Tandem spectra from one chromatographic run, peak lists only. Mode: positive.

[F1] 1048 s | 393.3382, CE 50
57.590: 28%
180.581: 31%
322.252: 100%

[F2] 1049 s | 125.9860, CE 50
49.685: 66%
80.620: 66%
108.044: 100%

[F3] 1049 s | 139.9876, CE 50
57.935: 79%
74.020: 48%
116.972: 100%

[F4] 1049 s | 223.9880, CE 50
57.563: 76%
85.301: 90%
179.415: 86%
193.491: 100%

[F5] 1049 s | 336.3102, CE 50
51.432: 76%
55.186: 100%
81.880: 88%
94.695: 91%

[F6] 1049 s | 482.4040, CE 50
59.529: 93%
85.265: 90%
223.806: 95%
224.755: 85%
230.608: 84%
259.810: 100%

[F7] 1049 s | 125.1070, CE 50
40.609: 15%
51.295: 19%
56.340: 18%
74.054: 18%
125.107: 100%

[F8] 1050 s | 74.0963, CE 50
46.065: 10%
74.096: 100%

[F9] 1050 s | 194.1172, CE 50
58.065: 38%
107.049: 33%
135.044: 100%
194.118: 74%

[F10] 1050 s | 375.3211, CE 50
55.556: 86%
78.681: 78%
85.310: 85%
86.750: 100%
152.329: 82%
164.978: 92%
170.934: 75%

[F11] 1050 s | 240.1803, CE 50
71.274: 100%
106.463: 81%
110.142: 90%

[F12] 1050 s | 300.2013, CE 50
108.007: 80%
110.860: 100%
129.876: 78%
204.885: 93%

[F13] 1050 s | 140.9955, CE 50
47.676: 30%
58.933: 48%
86.863: 33%
117.970: 100%

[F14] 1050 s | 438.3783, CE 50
56.237: 76%
71.166: 75%
94.439: 100%
94.508: 76%
131.546: 66%

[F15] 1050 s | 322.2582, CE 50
55.504: 80%
119.199: 95%
119.337: 100%
124.386: 90%
210.639: 80%
233.641: 92%
273.105: 88%

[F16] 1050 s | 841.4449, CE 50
110.071: 100%
137.751: 86%
154.159: 86%
186.111: 94%

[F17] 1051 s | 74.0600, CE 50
46.065: 100%
74.060: 5%

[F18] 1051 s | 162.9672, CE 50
83.042: 92%
142.388: 100%
154.201: 89%

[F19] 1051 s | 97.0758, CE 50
93.583: 10%
97.076: 100%

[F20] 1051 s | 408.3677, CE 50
50.698: 79%
78.041: 100%
82.671: 84%
200.854: 97%
293.017: 80%

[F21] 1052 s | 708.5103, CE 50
112.977: 20%
115.926: 24%
141.136: 25%
219.902: 22%
267.702: 25%
323.085: 22%
327.077: 89%
383.143: 65%
439.203: 74%
495.267: 100%
551.326: 63%
607.384: 38%

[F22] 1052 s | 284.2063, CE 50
50.353: 96%
54.502: 95%
62.960: 100%
68.131: 99%
111.407: 86%
150.209: 90%

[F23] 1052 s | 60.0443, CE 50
42.034: 2%
43.018: 39%
60.044: 100%

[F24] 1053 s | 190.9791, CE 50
61.108: 100%
69.493: 97%
85.827: 89%
87.600: 95%
161.741: 98%

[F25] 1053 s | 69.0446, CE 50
69.045: 100%

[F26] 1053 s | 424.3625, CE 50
68.268: 70%
80.929: 79%
90.425: 78%
162.302: 80%
185.270: 69%
229.887: 79%
266.087: 100%

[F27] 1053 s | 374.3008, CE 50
67.636: 95%
77.763: 85%
87.650: 80%
91.476: 86%
94.811: 91%
96.750: 100%
100.549: 86%
102.142: 78%
175.589: 98%

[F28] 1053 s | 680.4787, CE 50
118.191: 90%
132.551: 100%
165.803: 83%
408.110: 94%
415.795: 100%

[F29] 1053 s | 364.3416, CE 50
58.348: 100%
68.226: 92%
81.492: 86%
87.352: 90%
96.628: 79%
164.890: 83%
201.551: 82%
220.695: 81%

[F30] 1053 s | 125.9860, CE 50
45.600: 55%
52.637: 56%
84.960: 100%

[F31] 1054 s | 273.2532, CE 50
59.251: 61%
74.923: 64%
75.280: 59%
93.626: 59%
97.286: 60%
180.081: 100%
206.300: 64%

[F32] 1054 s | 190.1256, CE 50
78.000: 60%
190.126: 100%

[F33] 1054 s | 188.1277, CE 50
62.940: 100%

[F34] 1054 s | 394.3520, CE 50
75.725: 85%
83.157: 73%
84.651: 84%
149.467: 69%
314.265: 88%
323.257: 97%
354.816: 100%

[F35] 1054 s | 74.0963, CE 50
46.065: 11%
74.096: 100%

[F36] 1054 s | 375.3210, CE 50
52.953: 91%
89.503: 96%
91.842: 100%
92.510: 91%
217.138: 93%

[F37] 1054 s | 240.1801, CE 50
50.541: 92%
56.122: 85%
64.345: 76%
65.683: 83%
79.890: 74%
111.835: 100%
115.923: 85%
116.947: 92%
130.437: 92%

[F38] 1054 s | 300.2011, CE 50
58.593: 77%
59.471: 74%
67.179: 73%
77.487: 90%
94.625: 100%
131.468: 72%
133.085: 71%
214.187: 75%

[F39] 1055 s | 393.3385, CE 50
182.834: 20%
322.253: 100%
346.012: 24%
375.815: 23%

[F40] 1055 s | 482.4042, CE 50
56.851: 93%
62.097: 90%
63.235: 94%
105.025: 93%
136.268: 100%

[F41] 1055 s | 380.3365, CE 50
139.800: 70%
173.888: 69%
346.366: 100%

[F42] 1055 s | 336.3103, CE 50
55.862: 100%
56.829: 93%
81.340: 91%
95.246: 100%
279.279: 100%

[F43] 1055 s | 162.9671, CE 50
43.445: 92%
83.582: 100%
104.577: 88%
105.987: 88%

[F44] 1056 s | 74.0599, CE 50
46.065: 100%
74.060: 5%

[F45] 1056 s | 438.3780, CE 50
71.913: 93%
78.138: 84%
83.614: 82%
96.430: 100%
131.051: 84%
202.364: 96%

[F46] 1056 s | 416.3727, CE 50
64.102: 100%
86.108: 95%
90.058: 78%
138.578: 85%
394.726: 94%

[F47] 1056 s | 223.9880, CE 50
71.889: 100%
81.260: 86%
89.291: 90%
91.001: 97%
93.748: 99%
95.032: 89%
160.741: 97%
217.491: 84%

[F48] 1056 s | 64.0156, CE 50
42.600: 100%

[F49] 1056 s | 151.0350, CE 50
42.034: 28%
45.033: 100%
68.982: 39%
82.014: 36%
86.993: 36%
110.009: 52%
128.019: 35%

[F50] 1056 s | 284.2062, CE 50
65.918: 97%
67.405: 82%
80.173: 96%
95.586: 88%
96.218: 81%
103.541: 100%

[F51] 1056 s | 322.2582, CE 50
52.407: 93%
105.709: 100%

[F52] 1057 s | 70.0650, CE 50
70.065: 100%

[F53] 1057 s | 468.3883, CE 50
66.992: 73%
68.934: 73%
74.034: 100%
85.090: 71%
96.104: 73%
109.973: 68%
131.147: 77%
134.978: 70%
149.064: 81%
153.120: 73%
169.846: 74%
196.125: 83%
204.148: 80%
230.923: 72%
254.829: 80%
260.813: 73%
329.730: 69%
339.088: 74%
345.940: 87%
351.720: 72%
352.334: 69%
448.782: 79%

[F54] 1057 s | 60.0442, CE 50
42.034: 1%
43.018: 36%
60.044: 100%

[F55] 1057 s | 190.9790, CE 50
46.779: 72%
92.635: 88%
118.128: 100%
123.179: 83%

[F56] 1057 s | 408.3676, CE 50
90.018: 100%
94.342: 77%
105.493: 72%
170.969: 81%

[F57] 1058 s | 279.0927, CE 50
53.772: 85%
78.384: 82%
84.149: 87%
108.975: 85%
123.285: 84%
166.560: 79%
279.096: 100%

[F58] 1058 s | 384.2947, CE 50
145.142: 80%
148.999: 84%
224.784: 100%
336.792: 81%

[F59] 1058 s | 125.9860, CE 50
48.825: 93%
94.072: 100%

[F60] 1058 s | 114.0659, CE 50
43.018: 19%
44.049: 100%
72.081: 70%
114.066: 85%

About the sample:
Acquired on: Thermo Orbitrap Exploris 240
Run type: blank
Dataset: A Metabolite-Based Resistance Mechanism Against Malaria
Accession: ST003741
